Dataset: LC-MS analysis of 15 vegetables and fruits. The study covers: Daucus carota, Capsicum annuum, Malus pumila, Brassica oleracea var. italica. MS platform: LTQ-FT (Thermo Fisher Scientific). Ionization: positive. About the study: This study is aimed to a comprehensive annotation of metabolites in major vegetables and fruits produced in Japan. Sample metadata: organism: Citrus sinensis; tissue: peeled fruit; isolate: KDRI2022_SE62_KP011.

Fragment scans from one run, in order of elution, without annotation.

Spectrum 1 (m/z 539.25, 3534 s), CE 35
(158.99 | 9), (163.03 | 8), (177.04 | 9), (233.11 | 89), (291.18 | 9), (311.05 | 14), (353.31 | 10), (439.59 | 8), (453.20 | 13), (479.33 | 8), (495.18 | 100), (502.84 | 11), (516.81 | 10), (521.20 | 50)

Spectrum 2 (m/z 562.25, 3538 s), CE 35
(291.04 | 2), (329.13 | 5), (374.60 | 4), (375.22 | 19), (393.00 | 100), (410.75 | 48), (417.26 | 3), (459.24 | 2), (499.33 | 13), (500.44 | 6), (501.30 | 12), (502.31 | 4), (543.30 | 2), (544.28 | 2)

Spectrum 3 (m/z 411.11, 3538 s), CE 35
(161.07 | 2), (179.12 | 2), (295.06 | 2), (301.14 | 4), (317.34 | 4), (323.26 | 3), (337.37 | 3), (347.17 | 3), (351.34 | 6), (352.33 | 4), (370.46 | 12), (375.17 | 9), (393.07 | 100), (395.31 | 2)

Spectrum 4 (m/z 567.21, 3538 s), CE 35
(245.15 | 1), (327.18 | 4), (329.08 | 4), (347.13 | 1), (371.19 | 2), (379.23 | 1), (389.19 | 33), (431.22 | 1), (433.12 | 100), (461.31 | 4), (481.30 | 3), (505.37 | 2), (523.24 | 73), (549.37 | 2)

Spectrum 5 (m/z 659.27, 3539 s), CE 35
(373.28 | 25), (375.33 | 27), (393.28 | 71), (411.23 | 44), (419.26 | 62), (437.26 | 25), (537.27 | 53), (553.37 | 22), (555.29 | 100), (563.35 | 44), (581.20 | 56), (599.28 | 94), (613.32 | 35), (641.21 | 57)

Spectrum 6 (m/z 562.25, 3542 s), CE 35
(290.95 | 3), (329.18 | 5), (375.03 | 24), (393.04 | 100), (409.40 | 2), (410.85 | 51), (417.24 | 1), (499.39 | 7), (500.33 | 2), (501.29 | 9), (502.30 | 2), (526.94 | 2), (543.25 | 2), (544.54 | 1)

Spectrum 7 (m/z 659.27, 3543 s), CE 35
(375.25 | 17), (393.21 | 49), (411.36 | 33), (419.14 | 30), (437.19 | 32), (535.32 | 26), (537.30 | 28), (555.23 | 80), (563.30 | 24), (580.87 | 31), (599.23 | 100), (613.35 | 37), (615.13 | 26), (641.36 | 29)

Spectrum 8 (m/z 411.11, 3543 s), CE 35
(223.07 | 5), (238.96 | 5), (290.95 | 4), (310.99 | 3), (317.34 | 12), (323.30 | 8), (335.23 | 3), (351.12 | 4), (352.37 | 7), (353.25 | 5), (370.48 | 10), (375.04 | 4), (392.45 | 19), (393.23 | 100)

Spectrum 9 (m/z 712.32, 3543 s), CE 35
(437.32 | 10), (455.12 | 30), (537.24 | 12), (553.32 | 17), (563.28 | 28), (571.19 | 16), (581.20 | 66), (597.20 | 13), (599.19 | 91), (617.32 | 28), (623.21 | 10), (641.17 | 67), (659.19 | 100), (677.15 | 20)

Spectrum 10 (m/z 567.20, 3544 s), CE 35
(327.20 | 3), (329.14 | 3), (371.12 | 3), (379.34 | 1), (387.25 | 1), (389.13 | 29), (431.13 | 2), (433.20 | 100), (461.31 | 4), (481.24 | 2), (505.31 | 1), (523.24 | 69), (548.31 | 2), (549.37 | 1)

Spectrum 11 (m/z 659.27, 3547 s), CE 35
(375.21 | 25), (391.28 | 20), (393.28 | 55), (411.31 | 25), (419.12 | 29), (437.24 | 29), (535.29 | 22), (537.29 | 25), (555.32 | 100), (563.39 | 24), (581.25 | 53), (599.37 | 92), (613.17 | 40), (641.18 | 60)

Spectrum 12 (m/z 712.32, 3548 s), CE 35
(455.28 | 26), (535.17 | 12), (537.18 | 14), (553.16 | 11), (563.26 | 25), (571.07 | 15), (581.18 | 62), (597.29 | 14), (599.15 | 92), (617.29 | 22), (623.21 | 11), (641.11 | 58), (659.11 | 100), (677.02 | 16)

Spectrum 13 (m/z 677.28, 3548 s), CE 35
(369.28 | 34), (393.17 | 21), (411.16 | 22), (428.96 | 19), (455.39 | 37), (537.42 | 30), (555.36 | 54), (579.28 | 18), (599.19 | 21), (615.18 | 23), (617.26 | 29), (631.24 | 18), (641.30 | 30), (659.19 | 100)

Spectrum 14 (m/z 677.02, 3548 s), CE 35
(369.25 | 54), (393.19 | 59), (394.89 | 39), (411.40 | 52), (437.19 | 59), (537.51 | 79), (555.19 | 100), (557.30 | 49), (630.77 | 40), (631.40 | 57), (632.32 | 57), (658.30 | 46), (659.21 | 64), (665.11 | 38)

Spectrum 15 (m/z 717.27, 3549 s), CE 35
(451.34 | 1), (517.22 | 1), (553.28 | 3), (555.20 | 4), (561.22 | 2), (595.32 | 2), (599.12 | 1), (613.30 | 83), (614.46 | 4), (639.44 | 1), (657.29 | 100), (673.37 | 16), (698.44 | 4), (699.18 | 3)

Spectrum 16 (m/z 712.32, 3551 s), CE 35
(409.24 | 12), (455.22 | 28), (519.25 | 12), (537.20 | 14), (563.27 | 13), (571.35 | 12), (581.17 | 48), (595.25 | 12), (597.17 | 13), (599.22 | 89), (623.28 | 13), (640.61 | 21), (641.23 | 42), (659.17 | 100)

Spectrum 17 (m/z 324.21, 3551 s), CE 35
(212.01 | 2), (268.12 | 100), (306.14 | 2)

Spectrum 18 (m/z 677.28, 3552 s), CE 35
(369.03 | 70), (377.08 | 31), (393.26 | 51), (411.29 | 47), (489.30 | 49), (581.16 | 47), (587.42 | 39), (613.51 | 43), (615.32 | 34), (617.27 | 50), (624.40 | 41), (658.60 | 41), (659.45 | 100), (668.65 | 29)

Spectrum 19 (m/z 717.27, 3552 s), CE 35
(495.13 | 3), (501.43 | 2), (555.37 | 6), (569.29 | 2), (595.41 | 4), (613.33 | 96), (614.34 | 3), (629.48 | 2), (631.47 | 2), (657.39 | 100), (672.42 | 2), (673.39 | 12), (698.47 | 2), (699.25 | 4)

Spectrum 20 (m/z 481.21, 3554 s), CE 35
(177.04 | 23), (233.10 | 100), (236.26 | 13), (267.10 | 11), (383.11 | 11), (400.42 | 10), (407.03 | 12), (421.26 | 34), (423.40 | 25), (435.36 | 12), (445.07 | 13), (462.77 | 13), (463.49 | 40), (472.78 | 10)

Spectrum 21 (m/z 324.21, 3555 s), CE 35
(212.10 | 3), (268.15 | 100), (306.23 | 2)

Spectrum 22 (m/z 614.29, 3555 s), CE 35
(257.57 | 15), (316.05 | 30), (367.35 | 29), (425.50 | 15), (448.27 | 26), (451.28 | 22), (483.52 | 20), (516.04 | 18), (551.32 | 26), (570.38 | 15), (578.36 | 33), (582.57 | 61), (595.18 | 28), (596.13 | 100)

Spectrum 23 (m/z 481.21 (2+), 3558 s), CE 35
(158.65 | 9), (176.94 | 22), (222.96 | 10), (231.07 | 12), (233.08 | 100), (349.43 | 8), (363.13 | 8), (379.11 | 8), (390.87 | 7), (421.16 | 12), (445.21 | 15), (463.17 | 50), (468.45 | 8), (471.93 | 19)

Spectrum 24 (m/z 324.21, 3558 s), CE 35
(212.09 | 3), (268.14 | 100), (306.22 | 2)

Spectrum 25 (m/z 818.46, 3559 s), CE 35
(292.91 | 21), (297.98 | 19), (445.29 | 21), (446.24 | 19), (463.37 | 39), (483.97 | 17), (635.09 | 30), (653.05 | 79), (702.50 | 38), (716.55 | 20), (765.36 | 17), (782.22 | 32), (787.04 | 17), (800.09 | 100)

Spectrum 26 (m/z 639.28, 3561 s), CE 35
(270.98 | 6), (289.19 | 6), (385.20 | 9), (389.85 | 7), (432.99 | 100), (451.14 | 26), (462.72 | 11), (465.27 | 21), (477.15 | 9), (495.46 | 5), (595.49 | 8), (620.32 | 6), (621.13 | 42), (622.30 | 6)

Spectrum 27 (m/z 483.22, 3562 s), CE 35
(160.98 | 10), (217.23 | 16), (235.08 | 100), (253.18 | 6), (343.33 | 5), (358.80 | 4), (365.40 | 5), (369.41 | 4), (420.87 | 6), (425.51 | 8), (441.94 | 5), (447.19 | 9), (465.27 | 23), (469.59 | 4)

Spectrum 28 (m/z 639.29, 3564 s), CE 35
(270.97 | 7), (414.47 | 7), (415.12 | 8), (433.00 | 100), (450.53 | 5), (451.31 | 13), (462.35 | 7), (463.22 | 9), (464.30 | 5), (465.27 | 10), (467.27 | 5), (549.67 | 5), (620.58 | 7), (621.36 | 30)

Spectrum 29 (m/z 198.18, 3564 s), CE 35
(68.93 | 41), (80.88 | 45), (82.85 | 84), (92.93 | 46), (94.97 | 62), (96.87 | 100), (99.95 | 31), (106.94 | 68), (110.96 | 39), (114.02 | 34), (120.98 | 72), (124.98 | 22), (128.04 | 29), (180.02 | 53)

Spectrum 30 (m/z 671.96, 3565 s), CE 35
(373.26 | 20), (383.12 | 35), (429.66 | 28), (491.01 | 25), (509.59 | 22), (527.40 | 27), (535.65 | 30), (571.40 | 32), (589.81 | 21), (610.45 | 20), (611.35 | 43), (613.16 | 34), (627.37 | 21), (653.16 | 100)

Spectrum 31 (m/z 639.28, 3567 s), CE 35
(235.02 | 3), (270.95 | 8), (289.01 | 15), (397.16 | 4), (414.97 | 5), (433.01 | 100), (450.93 | 21), (464.41 | 3), (476.78 | 4), (523.44 | 3), (551.65 | 3), (552.84 | 3), (602.64 | 3), (621.02 | 23)

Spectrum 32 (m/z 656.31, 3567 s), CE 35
(270.80 | 4), (307.19 | 5), (398.35 | 4), (432.56 | 4), (433.17 | 16), (450.95 | 12), (550.03 | 4), (595.39 | 7), (602.37 | 7), (612.26 | 6), (620.27 | 9), (621.20 | 7), (638.74 | 100), (639.45 | 8)

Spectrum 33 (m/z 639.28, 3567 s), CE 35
(415.20 | 14), (433.14 | 43), (434.12 | 100), (452.14 | 19), (464.32 | 15), (470.57 | 10), (477.15 | 9), (478.33 | 19), (581.59 | 11), (596.88 | 17), (599.94 | 15), (604.26 | 14), (605.41 | 9), (622.34 | 47)

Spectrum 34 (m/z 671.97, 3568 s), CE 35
(281.07 | 53), (351.39 | 51), (397.93 | 54), (440.75 | 72), (504.53 | 86), (511.03 | 52), (531.36 | 64), (536.96 | 82), (571.43 | 100), (582.10 | 52), (627.53 | 94), (628.30 | 51), (652.91 | 87), (654.42 | 81)

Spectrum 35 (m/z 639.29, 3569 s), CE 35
(271.90 | 9), (336.38 | 14), (416.24 | 11), (433.03 | 83), (434.03 | 100), (451.14 | 21), (452.04 | 18), (460.05 | 24), (484.15 | 10), (501.20 | 11), (507.92 | 12), (549.96 | 9), (621.98 | 16), (623.02 | 36)

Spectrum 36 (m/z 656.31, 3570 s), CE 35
(340.04 | 5), (347.12 | 3), (349.25 | 3), (432.96 | 16), (451.04 | 8), (484.05 | 2), (560.35 | 3), (584.71 | 3), (609.98 | 6), (611.54 | 3), (629.46 | 3), (637.94 | 9), (638.88 | 100), (640.38 | 4)

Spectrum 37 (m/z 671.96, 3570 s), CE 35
(399.34 | 40), (473.24 | 35), (511.22 | 26), (561.68 | 28), (567.09 | 100), (606.38 | 58), (627.17 | 79), (628.61 | 62), (630.87 | 30), (636.04 | 30), (637.44 | 24), (639.45 | 35), (653.40 | 84), (654.26 | 25)

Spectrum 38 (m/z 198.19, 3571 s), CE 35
(68.86 | 57), (80.86 | 40), (82.94 | 100), (92.83 | 40), (94.97 | 39), (96.85 | 92), (100.00 | 34), (106.98 | 51), (110.93 | 49), (113.96 | 33), (120.97 | 42), (128.12 | 24), (154.03 | 23), (180.01 | 56)

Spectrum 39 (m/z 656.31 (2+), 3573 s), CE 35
(292.99 | 5), (367.36 | 4), (376.28 | 3), (397.02 | 5), (432.93 | 17), (446.60 | 4), (450.96 | 7), (527.91 | 8), (564.58 | 5), (578.04 | 6), (612.36 | 12), (620.77 | 6), (638.70 | 100), (835.91 | 6)

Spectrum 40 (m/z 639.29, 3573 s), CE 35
(416.04 | 24), (433.20 | 68), (434.04 | 100), (451.47 | 27), (452.22 | 38), (518.19 | 17), (525.45 | 16), (538.41 | 29), (571.13 | 16), (578.46 | 19), (584.65 | 32), (618.47 | 17), (621.50 | 66), (622.34 | 19)

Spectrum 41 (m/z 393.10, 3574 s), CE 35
(149.02 | 13), (150.00 | 11), (155.02 | 13), (260.92 | 5), (267.13 | 7), (291.06 | 25), (302.24 | 4), (305.08 | 7), (335.23 | 4), (343.21 | 5), (347.12 | 4), (356.34 | 7), (357.11 | 12), (375.00 | 100)

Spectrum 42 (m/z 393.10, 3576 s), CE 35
(148.95 | 14), (149.97 | 4), (154.94 | 15), (249.06 | 7), (291.09 | 27), (303.18 | 5), (305.32 | 6), (333.19 | 15), (335.27 | 8), (356.85 | 14), (365.33 | 4), (374.99 | 100), (375.84 | 7), (384.07 | 5)

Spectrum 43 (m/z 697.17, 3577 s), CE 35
(326.58 | 14), (359.16 | 19), (382.83 | 10), (389.26 | 100), (425.23 | 11), (582.89 | 15), (589.35 | 13), (607.13 | 10), (629.75 | 15), (635.39 | 9), (661.03 | 11), (674.71 | 13), (678.30 | 21), (679.31 | 48)

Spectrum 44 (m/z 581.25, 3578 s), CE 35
(294.86 | 18), (326.95 | 20), (329.15 | 74), (389.13 | 21), (419.12 | 23), (477.27 | 20), (509.40 | 19), (537.28 | 61), (545.23 | 20), (548.61 | 21), (551.64 | 18), (562.39 | 86), (563.27 | 100), (564.17 | 26)

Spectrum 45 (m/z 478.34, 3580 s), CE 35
(206.01 | 3), (224.11 | 9), (280.29 | 7), (298.28 | 7), (316.28 | 100), (340.40 | 3), (358.40 | 6), (382.46 | 1), (424.44 | 2), (442.28 | 7), (460.35 | 14)

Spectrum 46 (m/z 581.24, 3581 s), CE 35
(283.22 | 10), (315.20 | 10), (329.17 | 100), (349.23 | 12), (375.20 | 19), (392.96 | 11), (410.18 | 13), (418.59 | 13), (475.57 | 17), (512.38 | 16), (537.32 | 10), (539.74 | 10), (562.44 | 16), (563.32 | 47)

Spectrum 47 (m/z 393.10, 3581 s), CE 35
(148.91 | 19), (149.90 | 8), (151.10 | 5), (154.93 | 19), (231.19 | 7), (280.00 | 6), (290.97 | 34), (303.38 | 5), (333.20 | 8), (335.37 | 17), (357.05 | 8), (361.94 | 5), (374.61 | 53), (375.27 | 100)

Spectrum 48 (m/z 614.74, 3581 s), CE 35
(283.09 | 22), (304.00 | 23), (366.17 | 23), (367.27 | 29), (419.34 | 30), (439.22 | 23), (471.34 | 25), (478.77 | 21), (570.47 | 43), (581.12 | 32), (591.84 | 28), (596.11 | 92), (597.21 | 100), (604.68 | 20)

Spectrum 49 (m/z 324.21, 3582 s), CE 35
(212.14 | 4), (268.15 | 100), (306.11 | 2)

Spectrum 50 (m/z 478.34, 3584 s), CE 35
(187.91 | 1), (206.10 | 3), (224.10 | 7), (280.29 | 5), (298.34 | 7), (316.25 | 100), (340.25 | 1), (358.37 | 7), (424.40 | 3), (442.35 | 7), (460.31 | 10)

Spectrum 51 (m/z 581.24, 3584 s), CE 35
(275.24 | 13), (329.17 | 100), (375.09 | 16), (393.34 | 37), (509.96 | 22), (511.21 | 39), (512.11 | 21), (513.10 | 13), (520.22 | 17), (521.55 | 20), (523.21 | 13), (535.16 | 13), (537.33 | 38), (563.26 | 50)

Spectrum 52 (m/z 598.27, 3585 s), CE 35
(230.99 | 4), (265.14 | 2), (291.07 | 3), (356.48 | 2), (357.17 | 4), (375.05 | 50), (393.02 | 100), (419.06 | 3), (502.00 | 2), (509.04 | 3), (537.68 | 3), (562.85 | 8), (580.08 | 9), (580.72 | 49)

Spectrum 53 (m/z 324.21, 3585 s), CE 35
(212.05 | 3), (268.12 | 100), (306.01 | 2)

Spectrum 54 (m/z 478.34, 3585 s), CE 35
(206.04 | 4), (224.20 | 10), (280.30 | 4), (298.21 | 7), (299.36 | 5), (316.24 | 100), (317.27 | 85), (340.43 | 3), (358.29 | 5), (359.36 | 7), (442.31 | 7), (443.34 | 6), (460.31 | 13), (461.34 | 13)

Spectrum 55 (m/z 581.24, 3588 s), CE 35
(212.91 | 17), (275.24 | 42), (329.19 | 100), (375.13 | 58), (392.96 | 24), (435.24 | 14), (493.25 | 17), (511.28 | 88), (512.33 | 79), (521.11 | 17), (537.39 | 27), (544.85 | 23), (562.21 | 36), (563.08 | 57)

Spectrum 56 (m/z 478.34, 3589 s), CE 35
(188.15 | 1), (206.04 | 2), (224.15 | 5), (280.36 | 4), (298.25 | 6), (316.29 | 100), (340.26 | 2), (358.37 | 6), (424.35 | 3), (442.26 | 5), (460.37 | 11)

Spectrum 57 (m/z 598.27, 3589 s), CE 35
(189.01 | 3), (212.80 | 4), (291.20 | 2), (356.98 | 3), (375.07 | 68), (382.98 | 3), (392.94 | 100), (418.89 | 4), (506.49 | 2), (561.56 | 2), (562.87 | 7), (580.07 | 9), (580.76 | 49), (581.53 | 1)

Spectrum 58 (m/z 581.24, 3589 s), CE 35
(251.01 | 16), (275.20 | 16), (329.16 | 100), (371.23 | 40), (395.30 | 16), (421.16 | 15), (495.50 | 15), (512.24 | 24), (521.60 | 48), (523.33 | 19), (538.34 | 17), (539.24 | 28), (563.36 | 69), (564.26 | 55)

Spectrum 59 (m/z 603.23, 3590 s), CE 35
(397.34 | 1), (415.22 | 3), (497.37 | 4), (499.29 | 2), (517.26 | 5), (541.31 | 3), (559.32 | 100), (560.39 | 2), (585.10 | 2)

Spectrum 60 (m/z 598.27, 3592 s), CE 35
(213.01 | 4), (230.90 | 3), (291.08 | 3), (356.87 | 9), (375.15 | 69), (393.04 | 100), (401.00 | 3), (418.50 | 2), (436.70 | 3), (534.95 | 2), (563.13 | 5), (579.48 | 4), (580.09 | 4), (580.75 | 47)
